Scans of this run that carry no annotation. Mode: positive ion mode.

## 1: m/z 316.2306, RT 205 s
strong (>30%): 86.102 109.106 157.138
medium (5-30%): 84.087 85.035 107.053 110.076 120.087 130.092 137.100 155.111 158.123 185.132
weak (<5%): 70.073 81.076 87.104 136.080 144.102 156.083 170.061 175.119 183.123

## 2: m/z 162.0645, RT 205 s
strong (>30%): 89.044 116.054 144.049
medium (5-30%): 90.048 117.057 120.048 129.050 134.064
weak (<5%): 91.058 92.056 94.069 105.044

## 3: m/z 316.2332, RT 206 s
strong (>30%): 86.102 109.106 157.138
medium (5-30%): 70.071 84.085 110.076 119.091 120.086 128.076 130.071 132.085 132.107 136.080 146.064 155.110 156.084 158.121 159.096 170.065 175.123 188.075 205.102

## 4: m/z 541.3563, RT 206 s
strong (>30%): 191.074 206.122 377.259
medium (5-30%): 86.102 112.117 129.143 151.080 187.150 192.077 215.144 248.132 265.156 277.195 279.138 279.171 295.168 313.180 378.262 458.234 458.266 464.256 499.238

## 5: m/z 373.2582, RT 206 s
strong (>30%): 86.102 131.123 132.106 196.149 197.133 242.153 243.138
medium (5-30%): 83.066 84.049 84.086 101.077 120.086 129.072 156.083 166.091 169.135 198.135 208.101 214.159 215.144 225.128 260.164

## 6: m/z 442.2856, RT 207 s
strong (>30%): 206.121
medium (5-30%): 107.054 205.137 207.125 220.137 276.210 277.195 294.221 425.246
weak (<5%): 72.087 149.064 223.148 278.198

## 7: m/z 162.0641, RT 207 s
strong (>30%): 89.044 116.054 144.049
medium (5-30%): 120.049 134.066
weak (<5%): 91.060 92.053 94.072 117.059 129.049 145.052

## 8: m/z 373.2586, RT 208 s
strong (>30%): 86.102 120.085 197.133 215.143 242.153
medium (5-30%): 84.050 102.060 107.054 110.073 116.077 129.071 130.068 131.122 132.106 156.081 196.148 198.136 208.099 214.158 225.129 243.139 315.172

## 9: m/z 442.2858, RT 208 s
strong (>30%): 206.121
medium (5-30%): 72.087 107.054 149.064 205.137 207.124 220.137 276.210 277.195 294.221 425.246
weak (<5%): 223.148 278.198

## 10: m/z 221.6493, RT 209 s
strong (>30%): 107.054
medium (5-30%): 108.057 162.059 206.121
weak (<5%): 105.050 121.069 149.064

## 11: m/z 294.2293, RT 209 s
strong (>30%): 107.054 163.091 181.101 206.122
medium (5-30%): 72.087 100.082 110.075 120.082 134.100 149.064 207.124 277.194
weak (<5%): 84.086 105.076 121.069 129.106 137.065 164.095 178.094 182.102 197.133 209.136

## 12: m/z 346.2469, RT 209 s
strong (>30%): 86.102 187.148 233.153 275.150
medium (5-30%): 74.067 84.087 101.078 107.054 110.074 112.083 119.091 120.084 128.075 132.106 133.106 142.128 161.099 162.058 169.139 203.109 215.141 243.137

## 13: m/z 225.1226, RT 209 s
strong (>30%): 81.075 107.055 109.106 119.089 162.059 163.062 167.074
medium (5-30%): 67.059 79.060 91.059 95.054 108.057 109.070 110.108 117.059 121.105 123.122 133.106 134.066 135.067 145.052 149.066

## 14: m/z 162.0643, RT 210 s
strong (>30%): 89.044 116.054 144.049
medium (5-30%): 92.054 117.057 120.048 134.064
weak (<5%): 94.071 129.048 145.053

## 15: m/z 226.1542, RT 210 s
strong (>30%): 109.106 167.074
medium (5-30%): 67.061 79.059 81.075 107.090 109.069 123.121 133.106
weak (<5%): 91.060 95.091 105.074 110.109 121.104 123.049 124.081 151.116 162.060 168.078

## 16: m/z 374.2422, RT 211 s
strong (>30%): 86.102 116.075 120.086 136.080 197.132 215.142 243.138
medium (5-30%): 84.049 84.087 87.105 91.060 110.076 119.053 129.106 130.068 130.091 132.106 133.106 147.118 187.111 233.166 242.153

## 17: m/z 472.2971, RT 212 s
strong (>30%): 206.121 236.132
medium (5-30%): 72.087 107.054 137.064 179.075 205.137 207.124 220.137 223.148 235.148 237.135 250.146 253.158 276.210 277.195 294.221 306.220 307.205 324.231 455.256 456.259

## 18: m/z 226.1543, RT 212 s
strong (>30%): 81.075 109.106 167.073
medium (5-30%): 67.061 79.059 93.076 95.089 105.077 109.069 123.122 131.093 133.105 134.065 151.117 152.076 165.029 224.042
weak (<5%): 119.089 124.081 130.075 166.033 180.143

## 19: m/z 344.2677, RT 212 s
strong (>30%): 86.102 185.169 229.158
medium (5-30%): 70.071 72.088 87.105 119.091 120.086 132.106 183.151 187.149 233.153 245.188 266.048 298.074
weak (<5%): 85.034 110.074 142.129 186.174 213.163 230.162 237.138

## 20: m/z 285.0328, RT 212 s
strong (>30%): 92.055 108.049 156.016
medium (5-30%): 110.065 130.020 157.018
weak (<5%): 109.053 120.060 132.019

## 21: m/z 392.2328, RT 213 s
strong (>30%): 98.101 171.153 199.148 319.176
medium (5-30%): 86.065 86.102 88.081 120.085 123.121 142.127 155.123 166.091 181.138 200.152 320.181
weak (<5%): 84.086 99.105 132.086 147.119 157.091 172.158 227.142

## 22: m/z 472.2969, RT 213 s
strong (>30%): 206.121 236.132
medium (5-30%): 72.087 107.054 137.064 179.074 205.137 207.124 220.137 235.148 237.135 250.147 276.210 277.195 294.220 306.221 307.205 324.231 455.256 456.261
weak (<5%): 149.064 253.158

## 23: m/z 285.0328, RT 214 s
strong (>30%): 92.055 108.049 156.016
medium (5-30%): 109.052 110.065 130.021
weak (<5%): 93.058 120.059 157.018 158.012

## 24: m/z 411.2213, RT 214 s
strong (>30%): 130.070 132.084 159.096 170.063
medium (5-30%): 86.101 110.073 120.085 132.107 134.064 136.080 162.060 171.068 179.087 180.071 195.081 201.127 221.096 239.102 257.094 303.188 377.282 409.222

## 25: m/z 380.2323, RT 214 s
strong (>30%): 86.102 166.091 187.147
medium (5-30%): 74.066 101.075 110.075 120.085 142.128 188.151 215.142 221.131 253.170 267.138 274.195 275.199 289.204 290.208 335.211 336.216 378.223
weak (<5%): 147.121 169.138

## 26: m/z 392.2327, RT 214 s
strong (>30%): 98.102 199.148 319.175
medium (5-30%): 72.086 86.102 110.078 120.086 121.104 123.123 126.027 130.069 133.105 147.119 155.123 164.074 166.091 171.152 181.139 200.149 201.126 235.122 320.177

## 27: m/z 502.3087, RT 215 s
strong (>30%): 236.132
medium (5-30%): 137.064 235.148 237.135 250.147 253.158 306.220 307.205 324.231 485.266
weak (<5%): 72.087 179.074 206.121 308.208 325.237 486.268 500.307

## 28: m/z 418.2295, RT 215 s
strong (>30%): 86.101 120.086 130.069 132.086 159.096 170.064
medium (5-30%): 110.076 132.104 134.064 136.080 142.070 143.123 151.090 153.069 171.067 175.124 177.106 187.149 195.079 215.144 263.142 289.141

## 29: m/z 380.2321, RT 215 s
strong (>30%): 86.102 110.076 120.085 142.126 166.091 187.148 206.120 267.139
medium (5-30%): 74.066 87.106 131.089 136.080 137.066 159.097 167.093 215.142 221.138 235.115 253.169 289.206 290.208 340.142

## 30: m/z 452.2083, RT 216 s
strong (>30%): 260.060 273.171 299.185
medium (5-30%): 86.102 120.086 148.007 157.088 157.992 159.097 159.117 174.025 180.107 188.039 215.128 220.137 239.179 291.209 300.188 318.099 376.143 434.186 439.260

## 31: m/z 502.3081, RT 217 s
strong (>30%): 236.132
medium (5-30%): 137.064 235.148 237.135 250.147 253.158 306.221 307.205 324.231 485.268
weak (<5%): 72.087 179.075

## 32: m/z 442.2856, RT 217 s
strong (>30%): 147.049 204.106 206.122 294.221
medium (5-30%): 72.086 107.054 119.054 148.052 203.122 205.137 207.126 220.137 223.148 274.195 276.211 277.194 278.197 295.224 425.245 440.258
weak (<5%): 149.063 205.111

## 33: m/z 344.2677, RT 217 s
strong (>30%): 85.034 86.102 95.091 137.101 165.095 185.169 239.132
medium (5-30%): 72.087 93.075 109.106 110.077 119.090 132.106 144.107 147.085 155.112 185.086 213.163 240.134 245.190 267.126 285.136

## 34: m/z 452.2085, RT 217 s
strong (>30%): 86.102 120.086 159.117 187.112 239.178 260.061 273.171 299.185
medium (5-30%): 72.088 84.086 110.079 126.096 157.992 166.091 169.136 180.106 188.039 206.123 215.129 240.180 265.156 300.190

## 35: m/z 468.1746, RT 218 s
strong (>30%): 206.122 455.257
medium (5-30%): 72.087 86.102 107.054 110.075 137.064 177.058 207.123 236.132 250.148 277.194 294.222 307.205 324.230
weak (<5%): 84.086 120.086 147.048 159.094 179.074 235.151 279.171

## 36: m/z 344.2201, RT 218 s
strong (>30%): 85.034 86.102 95.091 137.101 165.096 239.131
medium (5-30%): 72.087 93.075 96.095 109.106 110.076 119.091 120.086 144.106 147.085 155.110 185.084 185.170 240.135 245.192 267.126 285.137

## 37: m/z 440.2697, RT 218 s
strong (>30%): 147.048 204.106 206.121
medium (5-30%): 107.054 148.053 201.059 203.122 205.137 207.124 220.138 223.148 256.065 275.177 276.212 277.194 291.070 292.206 294.220 323.094 324.099 422.162 425.246

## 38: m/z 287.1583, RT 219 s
strong (>30%): 215.129
medium (5-30%): 92.053 108.049 110.075 156.016 213.110 216.133
weak (<5%): 84.086 107.054 120.086 145.105 158.014 189.131

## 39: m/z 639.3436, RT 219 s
strong (>30%): 263.142 295.168 313.178 323.164 331.189 341.173
medium (5-30%): 116.075 120.086 218.106 236.117 251.142 264.145 265.157 269.153 279.138 293.153 297.149 359.184 440.221 470.231 555.282 585.294

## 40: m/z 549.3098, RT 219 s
strong (>30%): 223.148 251.142 263.142
medium (5-30%): 116.075 120.086 146.086 155.086 159.117 206.121 213.127 224.151 252.143 259.167 264.144 287.163 398.209
weak (<5%): 86.102 89.065 133.090 156.082 192.107 207.117

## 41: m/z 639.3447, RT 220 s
strong (>30%): 116.075 263.142 265.157 279.137 293.153 295.168 313.179 323.163 331.189 341.174
medium (5-30%): 120.085 200.095 218.106 236.117 251.142 264.146 269.152 297.148 359.184 440.220 470.231 585.292

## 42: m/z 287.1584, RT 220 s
strong (>30%): 215.129
medium (5-30%): 92.056 108.050 156.015 216.134
weak (<5%): 110.076 157.088 285.160

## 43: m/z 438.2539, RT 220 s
strong (>30%): 147.048 204.105 292.205
medium (5-30%): 86.102 119.053 120.086 148.052 201.060 203.122 205.105 206.121 221.133 275.180 277.194 293.208 294.218 323.094 363.202 364.207 422.164 435.222 436.227

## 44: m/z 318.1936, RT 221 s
strong (>30%): 132.085 159.096
medium (5-30%): 130.070 144.085 158.121 160.099 170.064 301.161
weak (<5%): 120.086 133.089 142.071 146.064 228.051 245.139

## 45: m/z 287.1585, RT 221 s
strong (>30%): 215.129
medium (5-30%): 216.133

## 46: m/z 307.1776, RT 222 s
strong (>30%): 136.080 138.096 164.075
medium (5-30%): 110.076 120.085 122.065 124.080 137.084 147.121 152.076 165.076
weak (<5%): 107.090 119.092 126.096 139.098 140.076 145.104 169.104 180.107

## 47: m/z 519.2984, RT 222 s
strong (>30%): 116.075 120.085 211.148 229.157 239.143 263.142
medium (5-30%): 86.102 117.078 121.089 150.064 173.133 183.154 201.127 206.121 207.084 212.150 230.160 240.146 257.152 264.146 386.211 425.246

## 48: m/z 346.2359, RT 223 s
strong (>30%): 85.034 139.116 241.147
medium (5-30%): 97.106 111.122 121.106 144.106 157.127 242.151
weak (<5%): 69.076 86.038 95.091 140.119 287.151

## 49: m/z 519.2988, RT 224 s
strong (>30%): 116.075 118.091 120.085 211.147 229.158 231.174 239.142 263.142
medium (5-30%): 86.101 100.080 121.088 159.097 173.133 201.127 206.121 212.150 240.146 257.153 259.168 264.144 386.211 406.235

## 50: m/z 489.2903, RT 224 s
strong (>30%): 120.086 145.065 199.148 227.142
medium (5-30%): 70.071 84.086 86.102 98.101 116.075 136.080 146.067 147.117 171.152 200.150 228.144 229.154 233.168 260.200 263.143 264.144 327.131 345.142

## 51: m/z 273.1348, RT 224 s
strong (>30%): 84.086 162.059
medium (5-30%): 91.061 95.093 107.054 107.092 121.106 130.070 131.090 132.086 133.104 144.048 163.062

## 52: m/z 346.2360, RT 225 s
strong (>30%): 85.034 139.116 241.147
medium (5-30%): 95.091 97.106 105.074 109.105 111.122 119.090 121.106 144.106 157.125 239.132 242.127 242.150 344.210
weak (<5%): 107.090 116.076 120.085 137.099 145.107 273.089

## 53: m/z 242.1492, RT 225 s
strong (>30%): 83.055 139.116
medium (5-30%): 140.120 167.111
weak (<5%): 69.039

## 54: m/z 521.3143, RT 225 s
strong (>30%): 116.075 118.091 120.085 211.148 231.174 239.143 259.169 263.142
medium (5-30%): 86.102 100.081 121.088 128.075 173.133 183.153 212.151 229.158 232.177 240.148 241.158 257.153 264.145 406.234

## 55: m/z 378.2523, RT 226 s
strong (>30%): 86.102 120.086 263.141
medium (5-30%): 70.071 72.087 110.076 121.087 126.027 145.104 147.120 166.090 175.123 176.111 185.167 187.149 193.126 221.134 229.157 233.154 264.145 304.148 376.169

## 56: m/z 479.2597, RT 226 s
strong (>30%): 120.085 187.148 263.142
medium (5-30%): 86.102 116.075 188.151 193.127 215.143 264.145 354.230
weak (<5%): 101.076 121.089 126.026 142.127 147.121 175.117

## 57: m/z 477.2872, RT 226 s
strong (>30%): 116.075 120.085 187.148
medium (5-30%): 86.102 142.127 188.151 215.143 263.142 354.230
weak (<5%): 101.076 121.089 126.027 147.121 175.116 193.126 216.146 264.147

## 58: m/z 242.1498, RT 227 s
strong (>30%): 83.055 139.116 170.064
medium (5-30%): 93.075 107.090 115.059 140.121 167.111
weak (<5%): 69.038 81.077 84.057 95.055 95.091 105.075 109.071 111.085 121.106 131.088 135.123 142.071 143.075 145.105

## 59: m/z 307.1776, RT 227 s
strong (>30%): 136.081 138.096 164.074
medium (5-30%): 110.075 120.086 124.080 126.095 137.084 145.105 152.075 162.058 165.078 166.089 228.053 229.058 241.199
weak (<5%): 119.090 157.106 159.119 182.085 194.096 251.180

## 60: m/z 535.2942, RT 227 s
strong (>30%): 116.075 120.086 132.070 225.163 245.153 263.142 273.148
medium (5-30%): 86.102 112.080 130.090 226.167 243.173 246.156 253.158 264.145 274.151
weak (<5%): 86.066 121.088 133.072 159.082 227.142 533.261

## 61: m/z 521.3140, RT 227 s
strong (>30%): 116.075 118.091 120.085 211.148 231.174 259.168 263.142
medium (5-30%): 86.102 100.081 119.094 128.075 206.122 212.151 229.159 232.177 239.142 257.153 260.172 264.142 365.118 386.209 406.235

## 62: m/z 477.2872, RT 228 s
strong (>30%): 116.075 120.085 187.148
medium (5-30%): 86.102 142.128 188.151 215.143 263.142
weak (<5%): 101.076 121.088 143.122 216.147 264.146

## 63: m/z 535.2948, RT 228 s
strong (>30%): 116.075 120.085 132.070 225.163 245.153 263.142 273.148
medium (5-30%): 86.066 86.102 112.080 130.091 227.141 243.174 246.155 253.158 264.145 274.151 533.262
weak (<5%): 159.081 226.167 271.169 420.214

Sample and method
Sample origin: Mus musculus
MS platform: impact
Sample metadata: treatment: Trypanosoma cruzi infection (CL+Luc); latitude and longitude as deposited: 32.84 N, 117.26 W; method: LC-MS C18 positive ESI, maXis Impact; extract: 50% methanol; health: Chagas disease (infected); material: feces; infection phase: post; time: day 7 post-infection
